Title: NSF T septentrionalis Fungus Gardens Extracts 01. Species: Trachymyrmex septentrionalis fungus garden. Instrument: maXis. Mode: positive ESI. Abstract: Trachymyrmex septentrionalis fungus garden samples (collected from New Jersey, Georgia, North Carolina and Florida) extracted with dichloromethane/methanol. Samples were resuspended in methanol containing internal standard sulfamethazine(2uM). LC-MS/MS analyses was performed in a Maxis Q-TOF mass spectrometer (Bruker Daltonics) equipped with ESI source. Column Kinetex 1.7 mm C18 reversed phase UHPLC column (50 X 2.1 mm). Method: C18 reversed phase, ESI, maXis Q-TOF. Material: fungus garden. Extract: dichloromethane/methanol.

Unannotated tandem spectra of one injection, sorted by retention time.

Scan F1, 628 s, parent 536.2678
197.134(0.05);
207.119(0.04);
208.122(0.02);
221.129(0.02);
225.131(0.08);
261.220(0.05);
267.208(0.04);
277.202(0.05);
282.277(0.04);
295.209(1.00);
296.214(0.21);
297.208(0.05);
313.221(0.06);
314.221(0.02);
369.286(0.10);
370.290(0.04);
534.509(0.02)

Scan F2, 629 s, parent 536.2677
171.119(0.04);
181.105(0.03);
183.113(0.04);
193.101(0.06);
197.133(0.17);
231.207(0.03);
239.143(0.03);
267.226(0.06);
271.168(0.05);
273.182(0.16);
274.184(0.05);
275.190(0.03);
282.280(0.06);
283.285(0.03);
287.196(0.05);
295.209(1.00);
296.211(0.22);
297.208(0.07);
313.219(0.11);
314.228(0.03);
369.279(0.25);
370.285(0.10)

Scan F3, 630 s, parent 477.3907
167.991(1.00);
217.191(0.30);
257.192(0.17);
265.078(0.15);
284.301(0.46);
287.237(0.28);
343.238(0.18);
363.179(0.19);
457.387(0.14);
473.314(0.25);
475.257(0.26);
475.314(0.18);
475.398(0.34);
477.388(0.28)

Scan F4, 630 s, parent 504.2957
167.992(1.00);
168.996(0.14);
169.992(0.08);
193.161(0.14);
195.122(0.09);
219.181(0.08);
219.222(0.08);
221.222(0.11);
242.284(0.07);
245.220(0.23);
246.233(0.06);
263.230(0.08);
353.055(0.06);
371.219(0.07);
384.277(0.07);
400.244(0.08);
425.464(0.07);
457.278(0.07);
485.351(0.07);
501.488(0.08);
501.523(0.07);
502.487(0.07)

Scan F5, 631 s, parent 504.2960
167.993(1.00);
168.995(0.14);
169.987(0.07);
170.002(0.05);
189.163(0.13);
197.132(0.07);
239.242(0.06);
242.285(0.06);
245.228(0.14);
251.069(0.05);
263.234(0.18);
264.237(0.11);
269.298(0.08);
273.185(0.07);
284.295(0.05);
303.023(0.06);
392.337(0.05);
458.283(0.06);
475.294(0.07);
486.459(0.06);
501.505(0.06);
502.543(0.05)

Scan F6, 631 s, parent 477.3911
167.991(0.83);
179.106(0.42);
197.086(0.51);
225.042(0.43);
239.073(1.00);
248.149(0.56);
271.203(0.83);
335.927(0.39);
429.360(0.70);
432.222(0.59);
458.290(0.32);
475.297(0.57)

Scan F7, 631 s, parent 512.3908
175.016(0.16);
207.116(1.00);
208.119(0.31);
209.128(0.15);
232.197(0.13);
241.113(0.20);
283.280(0.21);
325.810(0.12);
344.332(0.12);
348.317(0.09);
350.175(0.13);
373.242(0.09);
386.373(0.16);
414.396(0.06);
426.263(0.08);
442.402(0.13);
479.483(0.08);
483.378(0.26);
496.398(0.09);
509.268(0.08)

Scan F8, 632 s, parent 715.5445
183.082(0.11);
187.077(0.22);
187.147(0.08);
188.147(0.06);
199.125(0.06);
211.074(0.17);
219.208(0.07);
225.090(0.34);
226.093(0.15);
227.106(0.08);
245.169(0.08);
251.107(0.19);
265.118(0.11);
273.132(0.07);
319.165(0.07);
461.293(0.10);
573.477(0.07);
577.511(0.10);
616.517(0.06);
713.466(1.00);
713.580(0.13);
713.622(0.08)

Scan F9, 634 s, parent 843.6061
225.128(0.02);
294.091(0.03);
324.169(0.03);
496.299(0.02);
518.269(0.02);
649.483(0.04);
653.440(0.02);
655.421(0.02);
672.457(0.02);
719.520(0.05);
720.521(0.04);
731.471(0.05);
732.480(0.03);
761.614(0.07);
762.616(0.07);
763.625(0.03);
777.517(0.02);
783.590(0.20);
784.586(0.12);
785.581(0.03);
839.546(0.03);
843.606(1.00)

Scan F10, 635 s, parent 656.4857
179.110(0.06);
192.138(0.12);
209.080(0.07);
209.117(0.11);
231.074(0.06);
245.100(0.07);
255.085(0.06);
264.123(0.19);
265.109(0.06);
282.132(0.09);
299.311(0.06);
342.230(0.06);
362.337(0.12);
417.238(0.07);
432.238(0.09);
491.441(0.08);
503.342(0.07);
544.362(0.38);
545.360(0.13);
546.376(0.16);
547.385(0.09);
656.487(1.00)

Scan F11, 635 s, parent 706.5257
177.086(0.36);
193.117(0.22);
265.176(0.37);
327.073(0.09);
337.239(0.29);
411.323(0.07);
411.352(0.16);
429.330(0.08);
453.216(0.23);
548.390(0.09);
550.407(0.08);
562.492(0.12);
563.501(0.26);
565.345(0.35);
566.346(0.14);
579.363(0.26);
589.519(0.09);
594.404(0.29);
691.485(0.63);
692.485(0.41);
703.510(0.07);
706.523(1.00)

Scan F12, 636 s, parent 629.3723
223.067(0.04);
241.123(0.05);
257.154(0.04);
265.196(0.07);
272.252(0.04);
279.165(0.06);
295.114(0.04);
295.228(0.04);
330.199(0.04);
345.185(0.04);
351.303(0.04);
355.059(0.04);
362.335(0.05);
365.310(0.04);
371.239(0.05);
442.264(0.05);
457.269(0.04);
497.270(0.16);
503.127(0.04);
627.430(0.07);
627.488(0.12);
629.368(1.00)

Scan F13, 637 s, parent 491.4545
196.074(0.03);
243.244(0.03);
249.126(0.03);
266.283(0.06);
271.174(0.03);
274.794(0.03);
279.285(0.03);
283.202(0.03);
284.294(1.00);
285.295(0.43);
289.081(0.03);
289.122(0.03);
289.783(0.04);
307.112(0.03);
327.078(0.02);
366.371(0.97);
367.376(0.27);
380.258(0.03);
403.182(0.02);
489.246(0.03);
489.310(0.07);
489.392(0.03)

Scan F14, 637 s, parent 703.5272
177.086(0.57);
193.119(0.20);
265.177(0.39);
311.256(0.09);
337.234(0.85);
338.239(0.16);
425.321(0.18);
436.268(0.08);
437.216(0.09);
453.222(0.11);
497.380(0.10);
537.491(0.09);
559.457(0.10);
561.484(1.00);
562.485(0.41);
563.502(0.37);
564.511(0.15);
589.511(0.10);
594.406(0.12);
603.539(0.12);
691.478(0.11);
703.536(0.13)

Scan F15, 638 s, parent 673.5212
177.088(0.44);
178.089(0.08);
193.119(0.33);
194.119(0.04);
225.223(0.06);
237.220(0.06);
249.142(0.03);
265.178(0.29);
280.266(0.07);
299.259(0.04);
337.234(0.57);
338.238(0.15);
353.264(0.03);
425.320(0.10);
497.381(0.13);
498.379(0.04);
509.461(0.06);
510.455(0.03);
535.472(1.00);
536.476(0.16);
670.498(0.03);
671.531(0.04)

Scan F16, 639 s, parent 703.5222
166.045(0.06);
177.090(0.12);
193.121(0.10);
251.233(0.16);
400.286(0.06);
425.316(0.08);
482.275(0.07);
520.332(0.06);
535.475(0.10);
550.415(0.09);
559.452(0.08);
560.469(0.06);
561.487(1.00);
562.499(0.24);
563.499(0.37);
587.496(0.08);
589.527(0.10);
590.526(0.12);
594.406(0.13);
691.476(0.13);
701.432(0.12);
701.574(0.12)

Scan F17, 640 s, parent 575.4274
170.006(0.09);
189.165(0.23);
226.047(0.11);
265.056(0.08);
266.065(0.08);
280.191(0.11);
282.279(0.09);
296.291(0.11);
351.174(0.15);
376.362(0.09);
390.358(0.08);
405.291(0.09);
463.302(0.62);
464.298(0.21);
517.333(0.15);
559.405(0.09);
572.491(0.10);
572.531(0.15);
573.409(0.24);
573.450(0.09);
573.529(0.15);
575.433(1.00)

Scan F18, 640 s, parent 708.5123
327.075(0.11);
365.313(0.07);
411.315(0.13);
439.202(0.14);
453.220(0.09);
474.333(0.07);
482.276(0.12);
565.349(0.30);
566.346(0.17);
579.358(0.12);
580.365(0.08);
581.365(0.09);
589.504(0.07);
594.404(0.28);
595.402(0.18);
691.482(1.00);
692.485(0.44);
705.437(0.09);
705.535(0.15);
706.439(0.11);
706.529(0.78);
706.621(0.07)

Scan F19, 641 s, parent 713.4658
173.064(0.02);
195.081(0.03);
208.089(0.05);
211.074(0.03);
213.164(0.02);
225.092(0.05);
237.110(0.02);
239.109(0.03);
251.103(0.02);
259.108(0.02);
395.031(0.03);
413.275(0.02);
431.214(0.02);
524.483(0.02);
566.345(0.07);
571.476(0.03);
581.365(0.02);
627.544(0.03);
710.546(0.04);
710.579(0.06);
711.557(0.03);
713.464(1.00)

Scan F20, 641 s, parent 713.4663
175.149(0.02);
216.099(0.02);
221.103(0.02);
229.177(0.02);
239.105(0.03);
275.165(0.02);
278.128(0.02);
319.190(0.02);
431.142(0.02);
541.472(0.04);
545.366(0.02);
551.348(0.02);
551.471(0.02);
565.330(0.02);
566.341(0.03);
591.542(0.02);
655.487(0.02);
692.478(0.02);
693.494(0.04);
709.537(0.02);
711.572(0.02);
713.465(1.00)

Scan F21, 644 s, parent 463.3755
207.206(0.11);
378.372(0.05);
402.367(0.06);
463.376(1.00)

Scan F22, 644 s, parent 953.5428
205.122(0.08);
406.190(0.08);
408.202(0.04);
415.175(0.38);
416.172(0.05);
471.244(0.12);
563.227(1.00);
564.235(0.37);
565.238(0.05);
619.289(0.92);
620.292(0.35);
675.353(0.87);
676.347(0.21);
677.349(0.08);
711.277(0.12);
712.270(0.07);
713.284(0.06);
731.421(0.39);
732.414(0.19);
733.423(0.09);
767.340(0.13);
823.407(0.09)

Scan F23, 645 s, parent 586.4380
295.081(0.04);
306.125(0.06);
320.221(0.05);
362.197(0.06);
418.250(0.25);
474.312(1.00);
475.314(0.37);
476.318(0.02);
520.454(0.04);
530.381(0.32);
531.381(0.18);
551.479(0.06);
584.516(0.03);
584.610(0.05);
586.442(0.05)

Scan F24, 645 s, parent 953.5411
406.193(0.10);
415.176(0.12);
416.182(0.09);
453.238(0.04);
471.241(0.15);
527.291(0.07);
563.225(1.00);
564.235(0.44);
565.229(0.15);
570.331(0.06);
619.289(0.55);
620.291(0.29);
621.302(0.08);
675.356(0.52);
676.357(0.19);
677.334(0.05);
677.411(0.04);
711.278(0.14);
713.281(0.05);
731.412(0.45);
732.417(0.21);
879.456(0.07)

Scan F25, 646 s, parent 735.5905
279.132(0.29);
297.134(0.11);
363.272(0.11);
391.258(1.00);
392.263(0.22);
396.426(0.09);
409.275(0.19);
410.250(0.12);
410.283(0.11);
427.270(0.14);
521.396(0.28);
522.400(0.14);
524.383(0.11);
564.510(0.08);
580.388(0.09);
591.530(0.29);
651.560(0.20);
652.531(0.09);
732.423(0.11);
733.420(0.12);
733.548(0.09);
735.587(0.28)

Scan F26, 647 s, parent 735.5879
187.096(0.13);
198.089(0.15);
279.132(0.30);
279.267(0.12);
280.148(0.13);
297.144(0.26);
391.262(1.00);
392.255(0.13);
396.449(0.12);
409.266(0.13);
521.390(0.31);
539.397(0.18);
591.534(0.45);
592.539(0.22);
593.375(0.13);
593.532(0.13);
607.389(0.12);
651.522(0.12);
652.522(0.14);
732.427(0.14);
733.420(0.17);
733.533(0.19)

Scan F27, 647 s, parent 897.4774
275.168(0.03);
323.184(0.03);
337.088(0.05);
376.143(0.03);
399.296(0.03);
415.179(0.11);
433.198(0.03);
563.228(1.00);
564.235(0.24);
565.234(0.11);
565.289(0.03);
619.289(0.48);
620.299(0.22);
621.312(0.07);
675.348(0.32);
676.350(0.15);
711.283(0.09);
731.415(0.15);
732.446(0.05);
764.633(0.03);
815.562(0.03);
881.612(0.03)

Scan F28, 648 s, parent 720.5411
181.085(0.06);
306.133(0.11);
324.148(0.08);
452.297(0.37);
453.220(0.12);
496.287(0.07);
548.388(0.07);
549.395(0.08);
564.423(0.16);
565.431(0.18);
579.359(0.10);
603.541(0.14);
604.539(0.06);
608.417(0.57);
609.429(0.10);
660.521(0.06);
661.519(0.08);
703.486(0.06);
705.510(0.18);
717.575(0.08);
718.345(0.06);
720.539(1.00)

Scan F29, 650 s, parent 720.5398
278.140(0.07);
324.150(0.05);
372.251(0.03);
436.295(0.04);
452.306(0.05);
453.218(0.03);
496.288(0.17);
497.295(0.05);
548.402(0.10);
549.394(0.04);
561.490(0.03);
579.356(0.06);
583.469(0.03);
604.537(0.04);
608.414(0.44);
609.416(0.14);
610.422(0.05);
703.488(0.05);
705.498(0.11);
706.495(0.03);
717.574(0.03);
720.537(1.00)

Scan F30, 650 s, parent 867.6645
186.016(0.04);
272.165(0.07);
290.175(0.10);
305.247(0.09);
307.265(0.07);
311.113(0.05);
316.152(0.11);
318.173(0.08);
334.165(0.13);
344.145(0.17);
360.147(0.10);
362.158(1.00);
363.162(0.16);
364.164(0.09);
378.157(0.08);
380.170(0.71);
381.171(0.20);
436.232(0.14);
437.241(0.06);
810.597(0.09);
864.581(0.05);
865.669(0.09)

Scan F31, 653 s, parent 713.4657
243.208(0.04);
251.111(0.04);
294.277(0.04);
327.172(0.05);
368.210(0.04);
375.296(0.04);
418.315(0.04);
431.221(0.04);
440.205(0.04);
447.319(0.04);
511.362(0.08);
556.417(0.04);
581.374(0.05);
590.520(0.04);
655.427(0.04);
687.767(0.05);
693.491(0.07);
710.486(0.05);
710.547(0.11);
711.555(0.05);
711.642(0.06);
713.468(1.00)

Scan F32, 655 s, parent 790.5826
219.169(0.17);
225.055(0.06);
273.923(0.06);
369.223(0.06);
376.176(0.09);
506.315(0.07);
569.446(0.07);
618.424(0.07);
619.443(0.06);
678.455(0.18);
678.568(0.06);
709.385(0.13);
710.377(0.08);
731.568(0.10);
733.521(0.09);
786.591(0.29);
787.582(0.31);
788.513(0.10);
788.568(0.07);
788.614(0.15);
788.671(0.08);
790.573(1.00)

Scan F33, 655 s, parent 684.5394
195.066(0.19);
211.057(0.07);
221.043(0.24);
239.055(1.00);
241.060(0.09);
253.102(0.10);
295.113(0.09);
327.078(0.07);
453.217(0.10);
465.220(0.17);
543.276(0.09);
557.283(0.08);
563.497(0.18);
565.345(0.21);
573.501(0.07);
585.484(0.08);
591.347(0.13);
620.543(0.07);
669.404(0.42);
670.410(0.13);
670.563(0.08);
682.539(0.06)

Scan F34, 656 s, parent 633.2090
187.108(0.33);
229.153(0.12);
256.210(0.14);
265.197(0.16);
266.203(0.16);
287.997(0.15);
298.037(0.21);
298.128(0.14);
337.252(0.12);
340.080(0.32);
354.099(0.64);
396.140(0.24);
397.142(0.16);
410.162(0.38);
431.096(0.23);
466.221(1.00);
467.227(0.28);
629.759(0.20);
630.501(0.17);
631.404(0.12);
631.485(0.18);
633.205(0.30)

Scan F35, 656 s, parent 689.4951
241.060(0.04);
327.076(0.08);
433.300(0.05);
439.197(0.03);
447.321(0.04);
465.246(0.05);
543.264(0.04);
565.340(0.12);
566.350(0.05);
573.485(0.06);
574.497(0.03);
577.371(0.25);
578.369(0.07);
579.380(0.05);
590.472(0.04);
591.356(0.03);
669.406(0.19);
670.408(0.11);
670.544(0.05);
671.415(0.03);
687.563(0.34);
689.496(1.00)

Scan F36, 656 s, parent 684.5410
221.044(0.48);
239.054(1.00);
240.056(0.23);
257.066(0.15);
295.115(0.16);
327.076(0.10);
368.286(0.08);
385.302(0.13);
431.135(0.08);
439.198(0.10);
453.215(0.12);
479.232(0.14);
543.263(0.22);
557.281(0.14);
563.498(0.25);
565.337(0.41);
585.498(0.08);
591.358(0.21);
619.521(0.10);
669.408(0.57);
670.408(0.25);
681.584(0.08)

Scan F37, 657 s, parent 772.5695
177.001(0.04);
195.001(0.17);
279.153(0.11);
323.127(0.07);
335.216(0.11);
336.227(0.09);
350.205(0.06);
391.279(0.32);
392.280(0.10);
424.266(0.09);
443.288(0.04);
480.334(0.08);
519.361(0.13);
575.423(0.07);
575.497(0.05);
577.525(0.07);
588.319(0.04);
660.443(0.06);
713.466(0.07);
737.534(0.06);
770.760(0.07);
772.568(1.00)

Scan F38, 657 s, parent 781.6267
195.005(0.09);
244.132(0.09);
246.149(0.54);
247.147(0.11);
262.145(0.09);
274.141(0.13);
290.138(0.69);
308.153(0.09);
309.156(0.14);
309.275(0.26);
316.121(0.14);
317.117(0.13);
318.132(0.53);
334.125(0.19);
336.145(1.00);
337.147(0.15);
392.207(0.33);
693.989(0.09);
720.461(0.09);
778.533(0.11);
779.482(0.36);
779.624(0.09)

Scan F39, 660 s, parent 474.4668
177.161(0.27);
178.167(0.15);
191.182(0.36);
195.170(0.37);
206.107(0.11);
222.239(0.13);
224.199(0.19);
225.075(0.08);
227.215(0.13);
228.201(0.24);
241.232(0.16);
246.213(0.12);
249.261(0.12);
266.247(0.09);
281.278(0.13);
297.290(0.09);
310.307(0.08);
392.390(0.23);
426.158(0.15);
458.479(0.16);
472.428(0.10);
474.463(1.00)

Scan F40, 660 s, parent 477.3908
222.225(0.02);
225.050(0.03);
226.188(0.03);
240.227(0.03);
249.175(0.03);
252.233(0.05);
264.242(0.03);
309.759(0.01);
318.267(0.04);
341.140(0.03);
375.359(0.03);
379.363(0.02);
456.453(0.02);
474.473(0.05);
475.262(0.02);
475.474(0.05);
477.390(1.00)

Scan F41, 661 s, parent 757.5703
195.002(0.06);
197.006(0.01);
265.198(0.01);
353.305(0.02);
467.283(0.02);
515.377(0.03);
563.494(0.03);
564.511(0.02);
592.538(0.02);
603.509(0.01);
613.510(0.03);
614.522(0.02);
615.533(0.02);
617.545(0.08);
618.571(0.03);
645.443(0.09);
646.439(0.05);
711.483(0.02);
738.550(0.01);
754.521(0.02);
755.518(0.08);
757.570(1.00)

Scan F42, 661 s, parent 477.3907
217.892(0.03);
225.100(0.04);
357.421(0.05);
390.146(0.04);
393.277(0.03);
427.263(0.03);
474.462(0.03);
475.102(0.03);
475.294(0.12);
475.469(0.05);
477.390(1.00)

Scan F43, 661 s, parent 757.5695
195.004(0.09);
197.078(0.03);
198.023(0.02);
217.105(0.02);
235.098(0.03);
386.266(0.02);
493.329(0.02);
515.390(0.03);
563.516(0.04);
564.484(0.02);
591.527(0.05);
613.515(0.07);
614.521(0.03);
617.549(0.08);
619.553(0.03);
645.441(0.16);
647.459(0.03);
692.525(0.04);
711.507(0.03);
713.484(0.02);
755.518(0.10);
757.568(1.00)

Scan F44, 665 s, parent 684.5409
211.062(0.14);
221.043(0.40);
223.065(0.09);
239.054(1.00);
240.059(0.21);
241.069(0.25);
353.096(0.13);
385.303(0.21);
402.341(0.14);
431.141(0.11);
453.219(0.10);
551.358(0.09);
557.279(0.10);
563.502(0.21);
573.478(0.18);
577.373(0.11);
585.489(0.09);
605.376(0.16);
606.370(0.13);
669.553(0.11);
670.544(0.10);
681.519(0.10)

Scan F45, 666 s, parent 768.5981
194.999(0.26);
210.075(0.20);
216.177(0.23);
350.198(0.42);
351.201(0.21);
368.201(0.44);
424.267(1.00);
442.279(0.29);
480.332(0.80);
508.402(0.34);
554.407(0.45);
555.409(0.26);
579.357(0.44);
580.368(0.55);
705.407(0.23);
705.502(0.45);
706.512(0.87);
707.510(0.55);
709.553(0.41);
724.483(0.21);
727.485(0.59);
765.476(0.19)

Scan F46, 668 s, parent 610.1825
221.081(0.13);
225.046(0.08);
239.095(0.46);
240.095(0.17);
266.998(0.08);
268.974(0.15);
281.048(0.16);
285.010(0.51);
286.013(0.11);
299.062(0.40);
300.064(0.08);
301.056(0.13);
303.018(0.10);
344.973(0.14);
355.071(1.00);
356.074(0.26);
357.067(0.29);
400.979(0.13);
415.034(0.18);
418.997(0.21);
419.997(0.07);
421.004(0.09)

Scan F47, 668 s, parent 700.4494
286.143(0.13);
304.153(0.22);
322.167(0.31);
431.137(0.14);
434.291(0.28);
453.223(0.10);
479.230(0.11);
535.470(0.26);
536.476(0.12);
557.282(0.40);
557.452(0.34);
558.287(0.22);
558.468(0.10);
561.489(0.37);
562.495(0.13);
579.360(0.34);
580.355(0.16);
605.379(0.15);
606.384(0.09);
683.424(1.00);
684.426(0.38);
685.428(0.12)

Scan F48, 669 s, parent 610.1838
221.083(0.14);
239.094(0.42);
240.096(0.08);
266.998(0.25);
268.984(0.05);
281.051(0.15);
285.009(0.39);
286.009(0.10);
287.008(0.08);
299.061(0.50);
300.064(0.09);
301.063(0.06);
303.021(0.08);
344.975(0.11);
355.069(1.00);
356.070(0.32);
357.067(0.19);
373.081(0.06);
400.983(0.13);
415.036(0.17);
418.995(0.15);
419.996(0.07)

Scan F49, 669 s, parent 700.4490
245.123(0.07);
286.142(0.15);
304.155(0.24);
322.166(0.22);
350.159(0.11);
431.143(0.07);
434.288(0.15);
453.218(0.18);
479.229(0.20);
535.474(0.30);
536.475(0.11);
557.282(0.34);
557.453(0.24);
558.278(0.09);
558.454(0.09);
561.488(0.19);
579.361(0.25);
580.359(0.10);
605.370(0.19);
606.378(0.10);
683.420(1.00);
684.425(0.38)

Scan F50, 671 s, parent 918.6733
214.088(0.03);
217.102(0.03);
277.210(0.04);
289.242(0.03);
307.259(0.12);
308.271(0.06);
309.322(0.03);
325.090(0.03);
523.367(0.02);
542.513(0.03);
577.511(0.02);
649.397(0.02);
706.366(0.03);
721.449(0.02);
728.495(0.03);
748.534(0.02);
879.640(0.03);
913.704(0.02);
915.065(0.03);
915.661(0.06);
915.810(0.03);
918.675(1.00)

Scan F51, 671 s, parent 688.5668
231.076(0.07);
241.073(0.10);
305.159(0.07);
377.314(0.06);
378.317(0.07);
391.291(0.17);
395.329(0.08);
455.218(0.06);
523.471(0.08);
573.485(0.48);
574.487(0.17);
577.513(0.06);
579.378(0.07);
619.537(0.10);
620.534(0.15);
669.563(0.17);
670.543(0.15);
671.532(0.08);
685.432(0.20);
685.646(0.08);
686.532(0.08);
688.567(1.00)

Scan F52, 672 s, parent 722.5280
327.075(0.03);
328.085(0.03);
453.217(0.16);
454.223(0.06);
478.233(0.03);
561.493(0.07);
565.358(0.03);
579.361(0.51);
580.361(0.19);
581.378(0.03);
583.474(0.06);
584.467(0.03);
593.371(0.03);
604.544(0.04);
625.525(0.02);
705.499(1.00);
706.503(0.44);
707.516(0.08);
719.434(0.05);
720.460(0.08);
720.754(0.02);
722.531(0.03)

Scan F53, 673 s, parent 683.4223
231.079(0.17);
327.076(0.58);
353.091(0.63);
383.322(0.13);
385.301(0.22);
403.316(0.23);
431.141(0.16);
453.215(1.00);
454.214(0.23);
479.237(0.85);
480.236(0.30);
557.280(0.39);
563.505(0.29);
564.517(0.19);
565.517(0.19);
573.486(0.16);
579.358(0.46);
580.365(0.44);
581.361(0.16);
605.372(0.92);
606.375(0.29);
683.429(0.46)

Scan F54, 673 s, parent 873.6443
170.967(0.02);
178.161(0.03);
181.043(0.04);
192.144(0.02);
213.019(0.03);
250.932(0.02);
266.914(0.11);
266.961(0.02);
283.094(0.02);
307.264(0.14);
308.269(0.04);
309.273(0.04);
349.145(0.02);
361.333(0.02);
611.549(0.02);
703.409(0.02);
727.476(0.03);
746.486(0.02);
804.601(0.02);
871.083(0.02);
871.652(0.03);
873.643(1.00)

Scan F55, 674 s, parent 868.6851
307.262(1.00);
308.267(0.24);
351.288(0.03)

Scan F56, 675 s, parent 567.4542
175.013(0.47);
176.024(0.09);
231.078(1.00);
282.276(0.13);
283.273(0.12);
284.289(0.09);
305.147(0.11);
309.320(0.14);
311.313(0.09);
327.317(0.08);
344.251(0.10);
362.379(0.07);
431.382(0.09);
463.251(0.07);
485.380(0.12);
486.423(0.06);
525.408(0.09);
554.875(0.09);
564.404(0.07);
564.500(0.06);
564.556(0.13);
565.552(0.14)

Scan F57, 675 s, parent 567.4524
175.015(0.88);
208.203(0.07);
223.063(0.10);
228.933(0.10);
231.077(1.00);
232.080(0.08);
245.138(0.12);
279.970(0.15);
282.273(0.19);
296.292(0.07);
300.303(0.08);
309.326(0.12);
315.199(0.08);
316.229(0.09);
327.324(0.11);
447.453(0.08);
507.354(0.09);
523.977(0.07);
524.458(0.07);
525.432(0.10);
564.491(0.12);
565.451(0.14)

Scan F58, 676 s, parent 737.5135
211.132(0.13);
217.105(0.22);
217.200(0.13);
272.138(0.12);
297.284(0.11);
307.260(0.10);
369.351(0.12);
394.384(0.13);
483.298(0.10);
484.328(0.14);
563.484(0.11);
594.539(0.10);
620.527(0.20);
676.513(0.13);
693.523(0.28);
702.632(0.11);
706.756(0.11);
716.504(0.13);
734.570(0.18);
735.445(0.15);
735.556(0.18);
737.506(1.00)

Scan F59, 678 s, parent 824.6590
247.202(0.06);
264.165(0.07);
285.048(0.06);
307.136(0.09);
307.261(1.00);
308.265(0.34);
309.274(0.08);
342.725(0.09);
405.219(0.07);
422.290(0.07);
452.294(0.06);
467.152(0.06);
477.340(0.06);
579.356(0.09);
705.505(0.16);
706.504(0.10);
754.560(0.07);
765.534(0.21);
766.554(0.12);
768.547(0.08);
821.600(0.08);
822.552(0.07)

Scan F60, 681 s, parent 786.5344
195.004(0.08);
439.212(0.09);
491.419(0.05);
495.270(0.41);
496.261(0.11);
497.281(0.09);
551.327(0.77);
551.531(0.05);
552.339(0.32);
553.340(0.06);
607.393(1.00);
608.396(0.44);
609.412(0.13);
663.453(0.44);
664.450(0.14);
665.326(0.08);
665.463(0.06);
727.482(0.10);
728.474(0.13);
783.521(0.05);
784.118(0.06);
786.527(0.05)

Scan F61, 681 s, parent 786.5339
184.075(0.03);
213.165(0.04);
243.072(0.04);
495.268(0.55);
496.266(0.11);
497.286(0.05);
533.333(0.03);
551.329(1.00);
552.338(0.39);
553.324(0.04);
561.457(0.03);
607.391(0.76);
608.393(0.26);
609.400(0.17);
663.453(0.33);
664.463(0.11);
665.438(0.04);
665.465(0.06);
687.502(0.03);
726.572(0.03);
727.496(0.16);
784.200(0.03)

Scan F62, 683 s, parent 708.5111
327.076(0.11);
412.345(0.07);
453.217(0.39);
454.227(0.13);
495.268(0.46);
496.266(0.23);
551.330(1.00);
552.330(0.39);
579.358(0.81);
580.360(0.29);
607.388(0.51);
608.395(0.44);
608.514(0.07);
609.401(0.09);
610.407(0.07);
663.453(0.34);
664.461(0.17);
687.443(0.14);
705.421(0.08);
705.500(0.64);
705.618(0.07);
706.500(0.53)

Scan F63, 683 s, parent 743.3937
194.998(0.09);
235.158(0.07);
250.198(0.07);
271.111(0.08);
551.324(0.21);
552.343(0.08);
574.475(0.07);
579.363(0.09);
607.393(0.20);
608.393(0.09);
615.388(0.11);
685.434(1.00);
686.432(0.56);
687.440(0.20);
709.547(0.28);
710.545(0.10);
725.580(0.08);
740.490(0.07);
740.577(0.08);
741.511(0.95);
741.585(0.09);
741.721(0.14)
